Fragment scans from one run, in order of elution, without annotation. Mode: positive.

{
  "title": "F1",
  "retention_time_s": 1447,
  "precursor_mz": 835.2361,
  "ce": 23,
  "mzs": [168.8495,172.8639,202.0893,299.9437,325.7674,356.0715,357.0685,462.1215,614.4601,628.0688,690.7552],
  "intensities": [694,640,1000,872,701,894,872,819,743,741,725]
}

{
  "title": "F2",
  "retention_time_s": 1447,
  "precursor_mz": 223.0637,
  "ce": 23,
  "mzs": [51.9024,53.4131,56.7962,59.7297,68.5611,73.6325,140.3928,169.6000,172.7366,223.0632],
  "intensities": [247,193,235,227,243,231,184,273,219,1000]
}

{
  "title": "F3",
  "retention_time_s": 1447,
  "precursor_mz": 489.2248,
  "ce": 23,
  "mzs": [126.0453,138.8761,178.9327,185.7794,228.9713,327.4049,356.8345,362.7878,448.3685,489.2246],
  "intensities": [52,66,50,60,68,59,54,52,78,1000]
}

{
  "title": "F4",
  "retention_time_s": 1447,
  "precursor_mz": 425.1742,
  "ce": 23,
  "mzs": [50.9300,68.9890,71.0736,133.9207,163.1911,228.9665,425.1749],
  "intensities": [220,234,231,220,218,1000,689]
}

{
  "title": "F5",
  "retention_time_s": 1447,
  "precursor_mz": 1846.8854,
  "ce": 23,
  "mzs": [160.2141,166.0875,190.9585,203.1857,228.9617,285.2313,292.3690,298.5279,387.0151,558.9777,735.9434,1210.1323,1246.8591,1284.7343],
  "intensities": [240,214,241,206,1000,219,237,215,266,213,304,243,219,262]
}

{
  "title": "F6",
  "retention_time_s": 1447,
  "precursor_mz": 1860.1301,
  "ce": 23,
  "mzs": [161.9122,162.0846,169.9553,199.2031,223.9521,243.8225,248.7483,330.9389,332.9718,767.9521,1048.0657,1222.5068,1299.7708,1559.4227,1738.8842],
  "intensities": [741,856,870,780,737,882,942,763,814,757,1000,908,856,833,784]
}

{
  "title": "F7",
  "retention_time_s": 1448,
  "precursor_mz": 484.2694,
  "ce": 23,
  "mzs": [77.0273,102.0240,164.9558,206.9962,249.0280,272.2310,330.0476,350.8255,364.3493,484.2745],
  "intensities": [283,373,357,305,318,323,296,292,303,1000]
}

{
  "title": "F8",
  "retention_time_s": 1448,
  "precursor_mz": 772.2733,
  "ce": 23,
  "mzs": [111.0769,137.1437,216.9687,322.7701,328.3269,369.1211,646.8685],
  "intensities": [1000,721,680,761,795,802,848]
}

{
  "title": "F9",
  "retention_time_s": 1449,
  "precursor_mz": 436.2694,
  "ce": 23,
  "mzs": [75.0520,82.8804,88.9783,124.1194,125.8551,142.1646,195.2342,196.0392,240.9396,377.2633],
  "intensities": [978,878,1000,914,938,999,820,930,783,939]
}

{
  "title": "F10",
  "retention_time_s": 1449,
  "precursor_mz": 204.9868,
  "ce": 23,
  "mzs": [88.9783,204.9872],
  "intensities": [219,1000]
}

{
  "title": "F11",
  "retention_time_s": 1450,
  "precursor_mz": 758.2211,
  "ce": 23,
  "mzs": [149.0452,167.0557,221.0846,225.0442,239.0954,281.0513,295.1026,299.0615,341.0182,355.0690,359.0287,369.1207,415.0357,429.0886,475.0043,503.1077,503.1535,577.2473],
  "intensities": [111,70,161,87,193,349,79,1000,86,397,327,60,346,518,70,567,77,76]
}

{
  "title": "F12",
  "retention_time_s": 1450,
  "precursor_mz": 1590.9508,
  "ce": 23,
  "mzs": [160.8915,221.4912,228.9660,292.3557,329.4349,443.0089,514.6127,672.0036,1040.7327,1301.1560],
  "intensities": [179,205,1000,226,261,172,230,207,209,235]
}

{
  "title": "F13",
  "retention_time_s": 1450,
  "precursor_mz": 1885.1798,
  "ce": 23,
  "mzs": [174.2402,201.0556,264.8911,603.6244,715.3951,770.7096,832.2562,1432.4774],
  "intensities": [841,730,717,755,763,819,982,1000]
}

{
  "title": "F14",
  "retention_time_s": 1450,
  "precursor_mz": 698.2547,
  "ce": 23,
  "mzs": [78.9642,85.0965,112.1282,221.0847,258.0913,357.7929,505.0638],
  "intensities": [553,565,551,1000,528,507,632]
}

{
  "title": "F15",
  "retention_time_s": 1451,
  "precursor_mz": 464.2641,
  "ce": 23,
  "mzs": [68.9116,92.0329,158.9285,228.9622,248.0322,271.9749],
  "intensities": [246,268,244,1000,230,218]
}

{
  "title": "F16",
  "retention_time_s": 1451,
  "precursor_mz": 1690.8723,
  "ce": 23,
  "mzs": [198.5390,202.0894,266.4684,268.6417,431.7632,469.9926,481.2560,779.3617],
  "intensities": [641,1000,558,526,542,511,585,539]
}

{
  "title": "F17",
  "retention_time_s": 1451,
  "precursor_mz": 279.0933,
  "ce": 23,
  "mzs": [64.9305,145.9704,202.8721,279.0931],
  "intensities": [50,52,52,1000]
}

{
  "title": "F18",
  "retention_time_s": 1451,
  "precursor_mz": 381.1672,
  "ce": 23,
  "mzs": [116.0616,119.0024,162.1473,228.9636,240.0996,292.2438,381.1666],
  "intensities": [54,63,61,257,59,71,1000]
}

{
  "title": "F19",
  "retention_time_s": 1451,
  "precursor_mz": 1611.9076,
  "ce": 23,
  "mzs": [228.9647,234.7930,247.9545,318.2272,340.3226,536.6474,628.5991,857.7672,1154.1079,1357.2157,1609.4657],
  "intensities": [1000,718,728,872,828,774,916,891,773,811,841]
}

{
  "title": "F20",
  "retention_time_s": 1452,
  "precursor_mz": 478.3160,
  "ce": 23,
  "mzs": [56.0740,61.9268,124.8992,149.1841,202.0895,211.9800,256.7773,320.0182,353.9259],
  "intensities": [491,542,523,470,1000,507,543,550,498]
}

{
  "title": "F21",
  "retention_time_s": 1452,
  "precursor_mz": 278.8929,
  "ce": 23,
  "mzs": [103.9772,171.1712,236.9751],
  "intensities": [979,1000,963]
}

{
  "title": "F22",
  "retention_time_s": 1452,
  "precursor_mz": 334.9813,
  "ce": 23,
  "mzs": [65.9180,97.8578,197.0136,202.0895,205.0234,236.9081,283.7734],
  "intensities": [527,540,476,1000,855,604,530]
}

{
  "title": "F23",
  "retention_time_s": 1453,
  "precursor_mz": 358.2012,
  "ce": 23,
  "mzs": [86.9654,90.0868,94.0838,232.9802,280.1553,305.1574],
  "intensities": [943,907,901,1000,979,879]
}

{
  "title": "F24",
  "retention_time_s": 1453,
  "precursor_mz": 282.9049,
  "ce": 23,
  "mzs": [81.0545,228.9707,232.9275],
  "intensities": [677,1000,653]
}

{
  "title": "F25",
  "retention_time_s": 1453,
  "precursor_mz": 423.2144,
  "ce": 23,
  "mzs": [172.0751,221.0844,257.1976,423.2137],
  "intensities": [59,69,70,1000]
}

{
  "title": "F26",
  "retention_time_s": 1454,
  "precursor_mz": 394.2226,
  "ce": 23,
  "mzs": [60.8402,70.6253,74.0120,75.2193,79.5248,82.3706,83.3994,86.2446,105.8420,145.3182,216.5320,220.6849,222.3837,250.1350,338.6188],
  "intensities": [794,756,864,843,806,737,812,776,793,793,771,806,859,764,1000]
}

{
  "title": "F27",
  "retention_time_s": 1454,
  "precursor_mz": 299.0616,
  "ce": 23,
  "mzs": [59.9565,69.8896,112.0381,185.9323,202.0895,225.1268,228.9724,241.9964],
  "intensities": [283,296,355,271,582,349,1000,280]
}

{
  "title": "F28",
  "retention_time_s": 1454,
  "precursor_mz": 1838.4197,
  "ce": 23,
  "mzs": [171.2073,202.0894,207.7116,233.0828,683.3781,968.5782,1010.5914],
  "intensities": [585,1000,529,585,578,754,644]
}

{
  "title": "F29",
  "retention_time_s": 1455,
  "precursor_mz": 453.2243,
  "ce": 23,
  "mzs": [58.9161,85.1081,113.9763,453.2249],
  "intensities": [254,299,255,1000]
}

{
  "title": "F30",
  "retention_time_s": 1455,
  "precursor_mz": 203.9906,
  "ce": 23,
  "mzs": [58.0424,144.0853,173.1944,203.9905],
  "intensities": [148,139,138,1000]
}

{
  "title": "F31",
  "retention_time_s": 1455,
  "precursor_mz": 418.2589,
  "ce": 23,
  "mzs": [51.0337,94.0086,195.8482,333.0267],
  "intensities": [1000,870,927,974]
}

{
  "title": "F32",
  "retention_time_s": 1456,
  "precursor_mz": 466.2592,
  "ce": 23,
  "mzs": [59.0271,101.9457,144.9681,157.9305,168.9146,169.8025,202.0894,236.7314,247.9340,308.3352,320.3777],
  "intensities": [511,456,509,506,457,439,1000,479,438,474,517]
}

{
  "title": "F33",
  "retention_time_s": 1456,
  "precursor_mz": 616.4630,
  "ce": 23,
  "mzs": [87.0272,282.0439,326.2760,363.1161,430.7045,537.8500],
  "intensities": [899,928,985,815,914,1000]
}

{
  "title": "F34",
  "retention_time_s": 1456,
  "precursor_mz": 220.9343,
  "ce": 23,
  "mzs": [59.4317,72.6249,85.2684,90.9767,105.7865,182.6550],
  "intensities": [219,254,215,1000,236,251]
}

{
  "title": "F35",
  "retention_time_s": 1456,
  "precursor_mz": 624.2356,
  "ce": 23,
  "mzs": [68.9575,183.1066,228.9691,258.2787,260.7397,337.3476,438.3929],
  "intensities": [529,569,1000,590,627,610,537]
}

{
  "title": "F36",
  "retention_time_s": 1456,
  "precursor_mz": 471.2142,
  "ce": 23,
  "mzs": [54.9862,73.9259,113.0548,113.9472,228.9624,471.2150],
  "intensities": [163,176,176,158,450,1000]
}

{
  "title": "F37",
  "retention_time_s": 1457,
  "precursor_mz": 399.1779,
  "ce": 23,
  "mzs": [75.0135,163.0663,202.0776,263.7690,367.0329,399.1777],
  "intensities": [26,21,122,23,28,1000]
}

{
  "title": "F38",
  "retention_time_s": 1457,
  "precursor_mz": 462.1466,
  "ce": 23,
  "mzs": [202.0779,228.9592,228.9748,434.8764],
  "intensities": [1000,424,295,140]
}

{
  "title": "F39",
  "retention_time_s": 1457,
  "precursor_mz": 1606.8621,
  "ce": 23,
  "mzs": [163.5407,172.5244,200.8679,202.0781,228.9662,513.9438,580.6942,595.4089,808.8889,1486.6576],
  "intensities": [236,218,256,1000,270,223,222,204,223,236]
}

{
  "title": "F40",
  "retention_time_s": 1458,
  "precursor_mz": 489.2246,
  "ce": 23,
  "mzs": [61.9323,78.0509,202.0775,410.6736,489.2254],
  "intensities": [59,61,322,55,1000]
}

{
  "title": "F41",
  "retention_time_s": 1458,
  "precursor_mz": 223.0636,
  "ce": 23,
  "mzs": [131.0525,160.0898,202.0780,203.0839,223.0642],
  "intensities": [184,170,1000,180,899]
}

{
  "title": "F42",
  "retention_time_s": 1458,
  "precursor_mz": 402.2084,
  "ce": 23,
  "mzs": [59.9791,202.0778,227.0278,228.9661,239.1066,398.7733],
  "intensities": [182,1000,159,914,187,148]
}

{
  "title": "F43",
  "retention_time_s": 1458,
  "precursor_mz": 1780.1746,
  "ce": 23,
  "mzs": [196.7440,198.6164,202.0777,203.0820,218.4560,686.6838,1338.2803],
  "intensities": [184,169,1000,279,178,193,198]
}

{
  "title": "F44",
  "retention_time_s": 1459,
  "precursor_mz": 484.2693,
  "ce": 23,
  "mzs": [86.0926,126.0847,139.0104,140.8985,150.0424,202.0779,208.9184,484.2749],
  "intensities": [138,153,178,135,137,1000,162,343]
}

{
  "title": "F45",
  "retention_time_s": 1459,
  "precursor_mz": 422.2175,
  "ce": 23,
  "mzs": [54.8505,70.4163,91.3046,93.5394,104.5799,107.3599,109.9231,127.1829,202.0780],
  "intensities": [218,202,202,234,216,214,238,209,1000]
}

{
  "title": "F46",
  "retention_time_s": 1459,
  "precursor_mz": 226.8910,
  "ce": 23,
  "mzs": [63.9785,202.0776],
  "intensities": [160,1000]
}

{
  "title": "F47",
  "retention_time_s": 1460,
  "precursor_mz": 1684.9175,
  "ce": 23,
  "mzs": [157.6429,160.1811,161.7404,206.9499,420.5938,423.2561,759.8867,842.1585,847.0202,906.6435,969.9667,1182.4301,1483.9103],
  "intensities": [913,813,738,780,933,800,904,801,840,826,804,959,1000]
}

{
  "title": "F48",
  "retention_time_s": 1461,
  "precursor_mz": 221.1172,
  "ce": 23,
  "mzs": [54.8853,55.3400,70.7458,74.7992,75.4749,77.6084,90.9769,98.4972,101.6435,117.7612,130.7511,221.1171],
  "intensities": [43,48,48,42,41,45,154,41,42,50,43,1000]
}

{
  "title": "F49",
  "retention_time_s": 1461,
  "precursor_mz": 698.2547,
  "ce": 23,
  "mzs": [126.0914,160.9508,202.0895,299.0620,303.2331,319.2137,369.1214,372.1852,380.6951,517.7892,594.1226,663.3734],
  "intensities": [607,564,1000,784,549,528,866,530,521,588,562,747]
}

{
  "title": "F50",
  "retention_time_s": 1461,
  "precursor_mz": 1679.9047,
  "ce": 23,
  "mzs": [202.0895,364.5235,436.9304,448.8892,1054.6443],
  "intensities": [1000,481,569,608,593]
}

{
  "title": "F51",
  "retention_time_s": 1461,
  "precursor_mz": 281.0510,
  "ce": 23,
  "mzs": [51.0316,118.0457,126.1282,182.1897,204.8884,271.8534,281.0512],
  "intensities": [330,332,333,361,349,327,1000]
}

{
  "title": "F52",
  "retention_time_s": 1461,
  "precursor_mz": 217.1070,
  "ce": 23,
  "mzs": [60.9074,155.0705,190.2153,217.1063],
  "intensities": [246,304,273,1000]
}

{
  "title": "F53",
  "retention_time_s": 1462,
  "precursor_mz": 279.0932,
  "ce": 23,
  "mzs": [55.9849,110.9459,164.1126,168.8787,279.0932],
  "intensities": [52,54,51,47,1000]
}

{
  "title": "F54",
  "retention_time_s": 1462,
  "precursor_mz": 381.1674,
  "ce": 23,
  "mzs": [60.0909,188.9564,228.9712,256.9277,292.1630,360.8337,381.1675],
  "intensities": [52,55,161,50,64,49,1000]
}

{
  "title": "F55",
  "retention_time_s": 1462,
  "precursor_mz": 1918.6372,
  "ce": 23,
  "mzs": [202.0895,228.9574,228.9722,250.7827,265.4295,280.8227,367.3053,588.8536,597.6335,955.7035,997.5908,1226.2258,1492.1138],
  "intensities": [768,595,1000,385,393,358,371,412,357,388,468,496,487]
}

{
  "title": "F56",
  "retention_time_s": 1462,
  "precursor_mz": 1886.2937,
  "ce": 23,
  "mzs": [252.1593,319.9130,341.7886,471.7351,623.6334,796.0986,1878.6306],
  "intensities": [854,764,763,874,921,869,1000]
}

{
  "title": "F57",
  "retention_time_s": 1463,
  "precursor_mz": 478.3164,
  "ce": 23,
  "mzs": [51.6887,52.4394,76.5881,84.2212,88.3735,106.0520,108.5443,119.1609,147.2984,166.1724,168.6868,194.3157],
  "intensities": [741,842,780,788,975,1000,867,792,892,868,994,723]
}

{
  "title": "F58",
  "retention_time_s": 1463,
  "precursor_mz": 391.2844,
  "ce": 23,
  "mzs": [59.0087,76.8963,128.9228,133.0023,177.1171,206.9727,224.8355,228.9661,266.0415,300.7036,344.2135],
  "intensities": [828,965,1000,916,894,885,994,903,912,904,864]
}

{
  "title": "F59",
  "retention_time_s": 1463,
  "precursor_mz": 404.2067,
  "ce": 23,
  "mzs": [68.9806,91.1178,139.1438,150.0908,314.2962,362.1165,404.2095],
  "intensities": [744,765,821,798,793,855,1000]
}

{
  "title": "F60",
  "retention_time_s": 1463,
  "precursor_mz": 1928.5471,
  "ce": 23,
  "mzs": [202.0894,245.2348,266.8634,270.6226,382.2564,628.1625,756.0996,899.2254,1498.1705],
  "intensities": [1000,758,743,667,583,838,712,708,761]
}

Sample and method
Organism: Homo sapiens
Mass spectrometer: Thermo Orbitrap Exploris 240
Treatment: HCMV infection (TB40/E-GFP)
Strain: HFF-hTERT fibroblasts
Time: 72 hours post infection
Material: cultured fibroblast cells
Data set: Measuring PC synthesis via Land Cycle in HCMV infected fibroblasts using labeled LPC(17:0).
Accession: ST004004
